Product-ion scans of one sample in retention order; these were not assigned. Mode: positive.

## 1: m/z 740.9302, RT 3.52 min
|mass/charge|rel_int|
|---|---|
|740.9215|100|
|739.3329|12|
|739.2238|16|
|738.9539|53|
|738.4452|87|
|738.2860|10|
|732.9286|18|
|732.4060|13|
|730.4360|26|
|729.9297|36|
|699.4263|10|
|697.3368|9|
|685.9019|9|
|526.3200|9|
|506.2751|8|
|481.2541|14|
|437.2352|9|
|393.2098|9|
|371.2238|12|
|361.6967|8|
|331.1660|8|
|283.1790|10|
|260.1093|8|
|239.1581|10|
|199.1010|10|
|175.0723|12|
|137.0590|14|
|133.0858|25|

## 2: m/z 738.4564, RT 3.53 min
|mass/charge|rel_int|
|---|---|
|738.4473|100|
|733.4216|10|
|732.4091|9|
|730.9497|7|
|730.4409|11|
|729.9341|12|
|695.2365|10|
|645.6464|7|
|613.3402|8|
|569.3115|10|
|525.2849|23|
|519.7860|7|
|507.2897|8|
|481.2619|8|
|449.2560|9|
|425.2393|7|
|417.2070|10|
|367.2122|8|
|351.2056|7|
|349.1843|8|
|295.1959|7|
|239.1392|9|
|177.1084|15|
|161.0970|9|
|135.0703|7|
|133.0856|18|
|123.0845|7|
|113.0600|7|

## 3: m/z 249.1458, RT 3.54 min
|mass/charge|rel_int|
|---|---|
|249.1443|100|
|247.0861|13|
|233.1166|6|
|233.0893|6|
|232.0755|11|
|196.0977|6|
|189.1691|7|
|174.0741|6|
|167.1074|8|
|165.0857|6|
|160.0691|7|
|123.1192|7|
|113.0938|9|
|111.0460|6|

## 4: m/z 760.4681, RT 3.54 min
|mass/charge|rel_int|
|---|---|
|760.4595|100|
|754.9434|23|
|752.4532|12|
|751.9439|26|
|720.7248|13|
|542.8218|11|
|525.2957|17|
|518.2549|11|
|481.2652|24|
|438.2396|15|
|437.2390|15|
|434.2549|11|
|401.1611|12|
|393.2078|14|
|376.2000|12|
|362.1883|13|
|343.0992|24|
|305.1546|18|
|283.1749|13|
|217.0844|15|
|210.0924|11|
|185.1275|15|
|181.0482|24|
|177.1091|17|
|157.0911|11|
|133.0843|36|
|113.0568|11|
|103.0698|11|

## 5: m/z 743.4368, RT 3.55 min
|mass/charge|rel_int|
|---|---|
|743.4288|100|
|741.9270|14|
|741.5939|17|
|741.4241|58|
|741.2961|10|
|740.9223|62|
|740.4103|12|
|740.2280|11|
|739.9312|11|
|732.4137|15|
|701.5905|11|
|690.4094|9|
|616.3275|10|
|578.8217|11|
|572.9913|11|
|526.3016|14|
|525.2863|9|
|509.2871|11|
|420.1970|9|
|383.1498|9|
|327.1996|12|
|260.1058|11|
|232.1099|10|
|226.1243|10|
|187.1406|12|
|177.0905|13|
|133.0845|19|
|129.0685|9|

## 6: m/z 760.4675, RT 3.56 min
|mass/charge|rel_int|
|---|---|
|760.4600|53|
|754.9313|14|
|751.9502|10|
|743.2591|9|
|620.0199|8|
|481.2633|12|
|435.2538|10|
|402.1618|8|
|401.1597|60|
|393.2097|12|
|385.1600|12|
|383.1452|16|
|359.0962|13|
|344.1028|19|
|343.1030|71|
|325.0913|22|
|305.1606|8|
|301.1766|12|
|265.1079|8|
|261.1279|12|
|247.0955|10|
|199.0593|14|
|182.0494|18|
|181.0482|100|
|177.1098|12|
|167.1022|10|
|155.0727|13|
|133.0810|19|

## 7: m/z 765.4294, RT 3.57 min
|mass/charge|rel_int|
|---|---|
|765.4297|100|
|763.4405|29|
|762.9407|36|
|761.4688|8|
|754.4169|13|
|731.9822|8|
|701.8641|8|
|525.2928|6|
|481.2753|8|
|465.2500|7|
|437.2314|9|
|426.2461|6|
|402.1590|9|
|401.1522|7|
|393.2007|11|
|389.1683|6|
|349.1893|9|
|344.1064|12|
|343.0975|11|
|331.1209|8|
|301.1753|11|
|284.1714|7|
|283.1670|8|
|247.0922|9|
|181.0463|26|
|177.1146|9|
|133.0844|9|
|113.0557|9|

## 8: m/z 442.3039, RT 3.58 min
|mass/charge|rel_int|
|---|---|
|442.3008|100|
|440.7377|9|
|426.2830|9|
|425.2801|8|
|424.2494|7|
|422.2084|7|
|405.2808|6|
|405.1487|6|
|401.1170|8|
|373.1743|6|
|319.0725|7|
|317.1007|7|
|261.1694|7|
|239.1287|6|
|235.1547|13|
|233.0756|11|
|221.1353|17|
|178.9978|7|
|173.1164|19|
|167.1021|6|
|161.1146|6|
|151.0341|6|
|147.1011|26|
|133.0828|12|
|132.0580|7|
|129.0882|21|
|119.0826|6|
|103.0736|24|

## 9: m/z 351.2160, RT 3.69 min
|mass/charge|rel_int|
|---|---|
|351.2126|100|
|349.1947|33|
|340.1863|5|
|334.1736|7|
|326.8184|6|
|317.2129|5|
|299.2024|6|
|293.1293|5|
|289.1873|7|
|275.1813|5|
|267.1571|6|
|207.0917|6|
|178.2220|5|
|175.0670|6|
|167.1099|6|
|160.0464|5|
|153.0887|5|
|147.0704|6|
|143.0335|6|
|137.0973|6|
|120.0828|6|

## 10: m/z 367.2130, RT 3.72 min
|mass/charge|rel_int|
|---|---|
|365.1912|24|
|365.1339|100|
|353.2054|6|
|349.2410|6|
|347.1894|6|
|341.1845|6|
|339.1092|6|
|325.2282|7|
|294.2231|6|
|284.1650|8|
|275.1682|7|
|262.1481|7|
|249.1467|6|
|237.0795|7|
|229.0727|8|
|223.1564|7|
|221.1503|7|
|209.1166|6|
|207.1061|6|
|206.0145|7|
|201.0960|6|
|196.1003|11|
|195.0979|77|
|187.1157|7|
|169.0819|7|
|166.0937|8|
|145.0522|6|
|135.0819|6|

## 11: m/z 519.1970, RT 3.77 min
|mass/charge|rel_int|
|---|---|
|519.1948|100|
|487.2719|6|
|467.3256|6|
|453.3447|7|
|436.8776|7|
|425.1882|6|
|384.2249|6|
|370.2239|6|
|356.0399|6|
|325.6588|5|
|323.1844|9|
|322.1308|5|
|321.1823|5|
|320.0681|5|
|297.1052|6|
|282.1512|7|
|277.0826|6|
|268.1527|7|
|263.1624|5|
|259.1238|6|
|242.0865|5|
|227.1301|7|
|201.0821|6|
|189.0462|7|
|151.0392|7|
|147.0417|5|
|123.0443|7|
|100.9634|6|

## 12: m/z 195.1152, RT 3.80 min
|mass/charge|rel_int|
|---|---|
|195.1128|100|
|193.1575|5|
|193.0967|6|
|179.0722|5|
|177.1021|5|
|167.0789|5|
|159.0769|5|
|156.9601|6|
|153.0633|10|
|139.0472|9|
|137.0274|5|
|133.1018|5|
|125.0332|10|
|123.0154|5|
|107.0857|4|

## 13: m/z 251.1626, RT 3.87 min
|mass/charge|rel_int|
|---|---|
|251.1591|100|
|249.1426|14|
|235.1363|5|
|233.1491|9|
|233.1042|7|
|232.1414|5|
|232.0763|5|
|209.1164|6|
|208.1687|6|
|204.0926|6|
|197.0034|5|
|195.1052|4|
|193.1602|7|
|191.1016|5|
|177.0850|6|
|160.9858|5|
|151.0756|5|
|105.0330|6|

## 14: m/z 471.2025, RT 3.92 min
|mass/charge|rel_int|
|---|---|
|454.3055|6|
|438.3534|7|
|435.2661|8|
|424.1920|7|
|412.0732|6|
|395.1940|7|
|360.2345|8|
|337.2041|6|
|315.0649|7|
|311.1529|8|
|310.1530|13|
|309.1465|100|
|261.1108|14|
|253.7874|8|
|252.0842|6|
|235.0674|10|
|222.0854|8|
|218.0771|6|
|196.0864|6|
|193.0912|6|
|192.0731|6|
|162.0648|10|
|147.1163|10|
|147.0391|9|
|131.0910|8|
|129.0684|10|
|113.0726|7|
|105.0710|12|

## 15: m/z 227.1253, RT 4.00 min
|mass/charge|rel_int|
|---|---|
|227.1265|100|
|225.1926|7|
|211.1304|6|
|210.1559|7|
|209.1541|13|
|207.1319|11|
|205.0370|8|
|151.1076|7|
|149.0611|25|
|143.9314|8|
|137.0947|7|
|133.1066|8|
|133.0676|7|
|129.0527|9|
|125.0971|9|
|124.1206|7|
|123.0928|7|
|113.0537|8|
|109.1010|8|
|99.0408|13|

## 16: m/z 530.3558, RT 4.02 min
|mass/charge|rel_int|
|---|---|
|530.3530|100|
|527.4016|6|
|527.1926|7|
|526.3702|6|
|515.2857|6|
|511.3218|6|
|483.1768|6|
|416.1356|7|
|401.1264|7|
|397.1414|6|
|375.6797|8|
|333.2077|6|
|331.6924|7|
|307.0949|6|
|293.1695|9|
|290.1552|6|
|262.1158|8|
|261.1065|13|
|242.1297|6|
|215.0258|6|
|205.1578|7|
|201.1356|6|
|197.0092|6|
|182.1505|6|
|147.1025|7|
|137.0904|6|
|135.0799|6|
|125.0993|6|

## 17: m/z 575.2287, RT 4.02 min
|mass/charge|rel_int|
|---|---|
|573.3134|12|
|554.3518|9|
|549.2426|8|
|523.3584|8|
|517.0428|10|
|340.2085|9|
|339.1329|8|
|338.1078|19|
|337.1024|100|
|298.9894|8|
|283.1772|10|
|275.1603|9|
|266.1735|9|
|266.1476|9|
|261.1093|38|
|253.0946|8|
|221.1296|8|
|208.0686|8|
|206.0945|10|
|199.0909|9|
|189.1282|10|
|187.1592|10|
|165.0890|11|
|157.1048|9|
|156.1071|8|
|155.0655|8|
|151.9813|8|
|129.1002|8|

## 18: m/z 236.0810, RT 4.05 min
|mass/charge|rel_int|
|---|---|
|236.0796|100|
|234.0987|3|
|214.0887|2|
|214.0587|3|
|211.0645|3|
|205.0823|2|
|199.0991|2|
|192.0869|2|
|176.0758|3|
|175.1221|3|
|165.1622|2|
|163.0744|74|
|163.0217|4|
|159.0140|2|
|155.0690|8|
|148.9935|2|
|145.0141|7|
|141.0226|3|
|135.0471|3|
|133.0491|2|
|123.0410|3|
|123.0139|2|
|118.0694|3|
|117.0896|8|
|113.0599|3|
|112.0475|3|
|111.0432|6|
|105.0318|13|

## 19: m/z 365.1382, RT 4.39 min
|mass/charge|rel_int|
|---|---|
|365.1334|100|
|363.2076|13|
|363.1663|6|
|349.1961|5|
|347.1816|5|
|331.1998|5|
|326.0926|4|
|314.1339|4|
|313.1764|4|
|305.1602|4|
|287.1351|6|
|263.1233|5|
|245.1521|6|
|243.0964|4|
|229.0063|5|
|221.0821|4|
|197.1095|6|
|177.0903|4|
|166.0910|5|
|156.0721|5|
|145.0952|5|
|129.0526|5|
|123.1147|5|
|110.0571|4|
|105.0695|4|

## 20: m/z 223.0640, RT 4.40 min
|mass/charge|rel_int|
|---|---|
|221.1617|13|
|214.9816|14|
|211.0020|13|
|209.0115|31|
|208.0280|22|
|207.1362|31|
|207.0323|100|
|195.9888|14|
|193.9788|15|
|192.9722|14|
|190.9969|21|
|189.9818|13|
|179.9858|13|
|179.1545|13|
|176.9791|13|
|169.0262|14|
|161.1447|14|
|158.9940|13|
|143.0714|14|
|139.1122|14|
|139.0759|13|
|137.0051|13|
|127.0761|14|
|125.0959|13|
|119.0044|13|
|118.9892|14|
|115.0010|14|
|106.0335|14|

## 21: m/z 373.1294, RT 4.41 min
|mass/charge|rel_int|
|---|---|
|373.1262|100|
|367.1537|6|
|347.1813|6|
|343.0767|8|
|333.0328|6|
|330.0354|9|
|327.0484|7|
|323.0549|6|
|315.0894|10|
|314.0716|6|
|313.0703|9|
|299.0545|14|
|278.0511|6|
|241.0754|7|
|219.0733|5|
|213.0881|6|
|195.0575|6|
|189.0949|5|
|182.1071|8|
|179.0401|11|
|167.0891|6|
|163.0746|7|
|153.0166|11|
|151.0373|5|
|148.0460|5|
|140.0060|5|
|133.1017|6|
|95.0512|5|

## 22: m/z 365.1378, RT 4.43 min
|mass/charge|rel_int|
|---|---|
|365.1329|100|
|363.2105|11|
|351.0894|7|
|349.1847|8|
|348.2491|6|
|347.2165|7|
|346.1560|6|
|345.2430|7|
|302.9519|8|
|291.1274|7|
|279.0699|6|
|193.1227|5|
|181.9811|6|
|177.0888|7|
|171.1197|9|
|112.0832|6|

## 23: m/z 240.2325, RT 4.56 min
|mass/charge|rel_int|
|---|---|
|240.2303|100|
|229.1749|2|
|208.1172|3|
|205.1193|2|
|201.0799|3|
|192.1475|3|
|191.0495|2|
|187.0802|3|
|183.1717|4|
|173.0001|2|
|165.9835|2|
|164.0792|3|
|163.0752|18|
|155.0777|2|
|125.0992|3|
|123.0794|3|
|109.1000|3|
|107.0865|2|
|106.0316|3|
|105.0334|9|
|101.9465|2|
|99.0447|2|
|95.0862|3|

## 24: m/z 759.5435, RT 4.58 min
|mass/charge|rel_int|
|---|---|
|712.0392|7|
|671.7697|8|
|552.8351|6|
|548.8036|5|
|533.4034|5|
|479.3203|6|
|399.2455|5|
|392.2310|5|
|385.3511|5|
|366.2726|10|
|365.2755|27|
|344.3001|15|
|343.2941|80|
|308.2801|5|
|307.2684|7|
|301.2138|6|
|263.0618|7|
|255.1509|5|
|243.2009|6|
|241.2349|23|
|240.2308|100|
|183.1685|5|
|161.0942|5|
|156.0869|6|
|149.0929|6|
|121.1000|7|
|109.0602|5|
|108.0514|6|

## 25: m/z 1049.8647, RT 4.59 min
|mass/charge|rel_int|
|---|---|
|1047.3501|6|
|878.1918|4|
|877.2145|5|
|876.6906|5|
|876.2034|9|
|875.6919|4|
|709.5697|12|
|708.5657|31|
|707.5619|100|
|705.5667|5|
|484.3060|5|
|399.2497|5|
|367.2878|5|
|366.2792|20|
|365.2768|72|
|344.2929|4|
|343.2988|7|
|308.2728|10|
|307.2715|38|
|299.3005|4|
|263.2171|10|
|262.2123|48|
|242.2389|6|
|241.2334|7|
|240.2320|50|
|155.1088|4|
|137.0995|4|
|126.0534|8|

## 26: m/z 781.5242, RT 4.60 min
|mass/charge|rel_int|
|---|---|
|679.3403|7|
|595.3127|8|
|521.5046|9|
|461.2730|8|
|460.2403|11|
|395.1069|8|
|367.2860|8|
|366.2797|38|
|365.2780|100|
|343.2925|16|
|319.1895|8|
|313.1409|8|
|310.3642|8|
|308.2710|9|
|307.2730|29|
|306.7635|8|
|262.2136|26|
|254.1611|8|
|251.1557|7|
|241.2307|18|
|240.2321|30|
|235.1332|7|
|215.1392|7|
|203.1025|8|
|168.1084|8|
|131.0835|13|
|126.0546|9|
|110.9474|7|

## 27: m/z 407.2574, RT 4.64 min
|mass/charge|rel_int|
|---|---|
|407.2519|100|
|405.1966|9|
|405.1247|8|
|389.2485|11|
|375.2106|9|
|348.1529|8|
|339.1162|8|
|327.1778|9|
|314.1375|9|
|296.1699|9|
|275.1647|11|
|244.2264|13|
|227.0849|7|
|226.0016|8|
|211.0183|9|
|189.0897|7|
|184.0361|8|
|183.0987|9|
|173.1204|7|
|169.1102|7|
|140.0521|8|
|140.0108|8|
|139.0476|9|
|125.0903|9|
|122.0405|7|
|121.0389|15|
|111.0144|7|
|93.0468|9|

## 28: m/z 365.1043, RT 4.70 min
|mass/charge|rel_int|
|---|---|
|363.2453|100|
|363.2057|50|
|363.1768|56|
|357.2104|59|
|345.1733|81|
|329.2160|100|
|322.1871|66|
|313.1372|72|
|295.1782|69|
|294.0963|62|
|293.2003|59|
|283.1431|59|
|275.0259|78|
|274.1495|59|
|243.0985|62|
|165.0624|72|
|164.0754|62|
|143.9955|62|
|123.0418|59|
|103.0494|59|

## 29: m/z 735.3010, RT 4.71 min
|mass/charge|rel_int|
|---|---|
|735.2946|100|
|719.3742|6|
|715.3059|6|
|714.3308|6|
|691.2841|9|
|680.4135|6|
|635.9022|6|
|629.3913|6|
|585.9651|5|
|509.2237|5|
|497.1734|6|
|471.2759|5|
|457.2680|6|
|457.0172|7|
|425.9051|5|
|410.1219|6|
|393.7249|6|
|389.6995|5|
|367.2148|6|
|352.1670|5|
|349.2162|5|
|346.7001|7|
|331.1454|7|
|308.1859|6|
|296.1664|7|
|191.0851|5|
|131.0819|5|
|93.0710|5|

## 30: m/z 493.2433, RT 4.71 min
|mass/charge|rel_int|
|---|---|
|493.2388|100|
|491.2386|7|
|477.2686|7|
|475.3142|7|
|467.2275|8|
|458.3187|10|
|447.1468|7|
|438.2159|8|
|389.1934|7|
|375.2091|10|
|371.0959|7|
|350.7023|8|
|319.2144|7|
|309.1710|7|
|284.2182|7|
|283.1500|8|
|263.2102|7|
|255.1065|7|
|253.1004|8|
|249.1307|7|
|232.1399|8|
|221.0879|6|
|209.1509|7|
|146.0715|9|
|143.1037|6|
|141.1115|8|
|138.0509|7|
|108.0535|7|

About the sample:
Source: Homo sapiens
Instrument: maXis
Sample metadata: material: skin swab
Project: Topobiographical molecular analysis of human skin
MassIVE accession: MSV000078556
